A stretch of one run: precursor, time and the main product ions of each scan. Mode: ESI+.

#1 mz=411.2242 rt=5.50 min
127.0884 (12), 155.0825 (23), 167.0827 (25), 169.1344 (100), 195.0772 (31), 197.1290 (49), 213.0874 (23), 215.1392 (77), 241.0824 (17), 272.1608 (27), 310.2106 (11), 338.1349 (29), 367.2328 (40), 409.2063 (18)

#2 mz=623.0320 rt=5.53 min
289.9423 (5), 331.9535 (11), 351.9625 (6), 393.9672 (18), 413.9752 (15), 415.9734 (11), 455.9879 (17), 457.9832 (5), 475.9931 (24), 477.9882 (37), 540.0058 (94), 541.0095 (12), 558.0170 (31), 623.0323 (100)

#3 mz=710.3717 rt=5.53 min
155.0832 (26), 171.0758 (14), 183.1484 (17), 215.1375 (23), 229.1546 (27), 230.1128 (25), 281.1296 (22), 284.1223 (100), 285.1249 (20), 309.1253 (13), 369.2153 (20), 397.2073 (25), 514.2902 (32), 515.2913 (14)

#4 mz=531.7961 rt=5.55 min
169.1348 (14), 183.1139 (20), 183.1497 (6), 197.1275 (9), 215.1391 (100), 216.1440 (11), 229.1559 (28), 230.1164 (6), 272.1626 (11), 275.1741 (9), 308.1975 (10), 316.1840 (6), 391.2366 (6), 409.2393 (10)

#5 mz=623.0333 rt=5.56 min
289.9443 (6), 331.9541 (11), 351.9581 (8), 393.9695 (20), 413.9768 (13), 415.9737 (15), 455.9851 (14), 457.9837 (6), 475.9928 (19), 477.9900 (33), 540.0063 (98), 541.0090 (8), 558.0162 (30), 623.0311 (100)

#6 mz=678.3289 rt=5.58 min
199.0717 (18), 212.1031 (18), 229.1550 (100), 230.1579 (11), 244.1277 (8), 270.1102 (10), 314.1499 (6), 436.1793 (6), 440.2493 (22), 441.2528 (8), 516.2064 (7), 534.2196 (20), 535.2215 (7), 647.3036 (13)

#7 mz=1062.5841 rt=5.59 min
215.1410 (34), 229.1531 (19), 245.1154 (23), 308.1960 (20), 331.1613 (25), 409.2420 (30), 519.2930 (26), 537.3017 (40), 620.3411 (17), 638.3488 (100), 639.3498 (38), 848.4530 (33), 852.4827 (89), 853.4808 (45)

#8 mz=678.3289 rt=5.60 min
167.0812 (10), 199.0711 (25), 211.1449 (9), 212.1033 (21), 229.1547 (100), 230.1119 (9), 230.1560 (18), 244.1293 (24), 245.1309 (15), 270.1069 (11), 440.2501 (22), 534.2216 (23), 535.2188 (8), 647.3010 (11)

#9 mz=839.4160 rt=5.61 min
155.0828 (8), 245.1140 (18), 256.1289 (11), 284.1234 (100), 285.1291 (12), 369.2130 (26), 397.2081 (64), 398.2129 (11), 468.2781 (7), 480.2053 (10), 496.2755 (30), 497.2822 (8), 643.3285 (63), 644.3312 (22)

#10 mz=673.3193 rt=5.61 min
130.0504 (2), 147.0775 (15), 226.1197 (3), 227.1031 (6), 233.1317 (2), 244.1291 (100), 245.1307 (11), 267.1335 (26), 268.1366 (4)

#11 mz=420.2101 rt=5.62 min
120.0824 (11), 130.0508 (21), 148.0601 (30), 155.0825 (48), 169.0973 (39), 197.0919 (65), 215.1428 (15), 223.1107 (13), 256.1264 (12), 284.1243 (100), 285.1296 (13), 307.1617 (11), 369.2127 (38), 397.2115 (18)

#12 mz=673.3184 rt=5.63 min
130.0506 (2), 142.0882 (2), 147.0785 (19), 217.1352 (3), 226.1167 (2), 227.1014 (9), 229.1533 (6), 233.1264 (2), 244.1292 (100), 245.1312 (11), 246.1365 (3), 267.1340 (28), 268.1401 (4)

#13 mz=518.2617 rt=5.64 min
155.0823 (18), 162.0934 (19), 173.0945 (10), 182.0814 (11), 188.0668 (11), 203.0879 (12), 215.1367 (11), 229.1559 (100), 230.1552 (12), 231.0771 (31), 261.1574 (36), 277.1220 (10), 316.1735 (12), 344.1624 (10)

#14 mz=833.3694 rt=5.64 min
136.0769 (10), 185.0921 (10), 225.1240 (6), 229.1549 (4), 260.1239 (100), 261.1258 (16), 340.1490 (27), 341.1545 (5), 383.1908 (15), 411.1870 (45), 412.1915 (8), 423.1866 (6), 546.2540 (6), 574.2497 (8)

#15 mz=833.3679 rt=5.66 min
136.0768 (9), 185.0925 (12), 225.1229 (7), 229.1542 (4), 260.1244 (100), 261.1271 (15), 340.1497 (35), 341.1520 (6), 383.1914 (18), 411.1866 (44), 412.1888 (9), 423.1890 (8), 546.2548 (4), 574.2495 (8)

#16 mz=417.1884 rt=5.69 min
120.0853 (7), 136.0789 (8), 144.0824 (6), 146.0613 (15), 159.0935 (11), 183.1144 (25), 188.0718 (100), 189.0753 (10), 197.0926 (15), 197.1299 (10), 198.1291 (6), 205.0973 (18), 260.1225 (10), 340.1486 (7)

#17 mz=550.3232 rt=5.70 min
120.0847 (5), 144.1041 (9), 181.0991 (10), 183.1487 (17), 195.1131 (5), 209.0939 (9), 211.1413 (6), 226.1165 (9), 227.1051 (4), 229.1549 (100), 230.1595 (14), 245.1148 (10), 342.1839 (5), 342.2408 (4)

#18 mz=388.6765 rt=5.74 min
136.0767 (68), 137.0805 (5), 185.0929 (7), 187.0700 (5), 197.1288 (86), 198.1314 (10), 203.1029 (100), 204.1068 (9), 225.1237 (46), 229.1202 (7), 312.1567 (5), 340.1492 (52), 341.1537 (8), 383.1898 (5)

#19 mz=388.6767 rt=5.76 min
136.0770 (65), 137.0801 (4), 159.0778 (6), 185.0924 (10), 187.0731 (6), 197.1285 (80), 198.1316 (11), 203.1029 (100), 204.1068 (10), 225.1237 (40), 229.1181 (5), 312.1556 (5), 340.1498 (50), 341.1525 (8)

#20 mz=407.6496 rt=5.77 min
136.0775 (17), 197.1290 (100), 198.1312 (23), 225.1259 (13), 238.0785 (10), 247.0851 (18), 293.1456 (11), 324.1226 (11), 341.1295 (8), 342.1299 (17), 364.1327 (30), 399.1399 (7), 406.1237 (14), 407.6516 (24)

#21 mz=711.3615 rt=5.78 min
212.1400 (11), 226.1195 (12), 229.1540 (22), 278.1483 (10), 323.1708 (24), 331.1611 (30), 391.2330 (10), 428.2132 (100), 429.2167 (27), 526.2712 (10), 599.3206 (11), 673.3406 (17), 698.3874 (15), 699.3935 (11)

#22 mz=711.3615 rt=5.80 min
212.1419 (11), 226.1176 (11), 229.1539 (26), 323.1717 (24), 331.1614 (24), 391.2319 (11), 428.2120 (100), 429.2161 (26), 440.2507 (11), 599.3175 (11), 617.3294 (10), 673.3363 (19), 698.3856 (16), 709.3179 (14)

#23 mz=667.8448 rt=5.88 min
120.0818 (6), 229.1565 (10), 244.1293 (83), 245.1334 (13), 278.1512 (9), 296.1592 (6), 341.1814 (100), 342.1852 (23), 391.2371 (7), 526.2668 (12), 599.3129 (12), 617.3330 (8), 622.0333 (6), 665.3331 (11)

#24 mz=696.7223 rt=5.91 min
201.1219 (10), 217.1190 (18), 229.1550 (16), 230.1131 (11), 245.1144 (100), 246.1195 (8), 267.1311 (15), 314.1846 (10), 342.1819 (16), 455.2671 (11), 481.2681 (8), 583.3222 (27), 584.3188 (10), 638.3536 (10)

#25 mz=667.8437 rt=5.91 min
217.1390 (7), 229.1545 (22), 244.1302 (68), 245.1310 (13), 268.1631 (10), 278.1501 (13), 296.1599 (8), 341.1809 (100), 342.1850 (25), 391.2331 (8), 526.2706 (8), 599.3163 (12), 617.3268 (10), 622.0209 (8)

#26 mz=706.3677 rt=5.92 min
183.1506 (5), 213.0872 (5), 230.1139 (100), 231.1166 (11), 312.1548 (11), 337.2211 (19), 365.2182 (25), 383.2281 (23), 411.2233 (34), 412.2263 (8), 574.2888 (10), 594.3224 (16), 609.3351 (13), 610.3457 (6)

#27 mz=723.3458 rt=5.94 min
146.0835 (6), 212.1035 (21), 229.1549 (100), 230.1585 (15), 280.2029 (6), 289.1042 (16), 360.1382 (17), 379.2012 (7), 439.2909 (15), 440.2495 (38), 441.2517 (8), 534.2165 (22), 647.3008 (7), 720.3583 (7)

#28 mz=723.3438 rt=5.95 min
146.0829 (7), 212.1028 (18), 229.1549 (100), 230.1576 (16), 289.1028 (18), 343.1965 (9), 360.1400 (15), 423.2243 (6), 439.2886 (9), 440.2501 (34), 441.2493 (6), 534.2205 (19), 647.2982 (6), 720.3630 (8)

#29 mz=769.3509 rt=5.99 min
212.1057 (7), 215.1367 (4), 229.1567 (23), 231.1091 (5), 245.1199 (4), 284.1202 (4), 398.1646 (5), 440.2471 (4), 509.2302 (4), 534.2207 (5), 626.2854 (4), 672.3038 (11), 673.3081 (4), 769.3571 (100)

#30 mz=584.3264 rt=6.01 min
102.0570 (30), 197.1278 (100), 199.1091 (26), 209.0902 (14), 215.1373 (32), 225.1231 (39), 227.1030 (25), 229.1224 (15), 229.1582 (23), 231.1678 (19), 245.1143 (40), 263.1390 (14), 293.1490 (30), 354.1648 (30)

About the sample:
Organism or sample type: Staphylococcus aureus
Instrument: maXis
This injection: method: C18 reversed phase, ESI positive, maXis Q-TOF; strain: JE2; material: culture supernatant XAD16 extract; medium: BHI liquid medium; treatment: monoculture; setting: anaerobic culture
Dataset: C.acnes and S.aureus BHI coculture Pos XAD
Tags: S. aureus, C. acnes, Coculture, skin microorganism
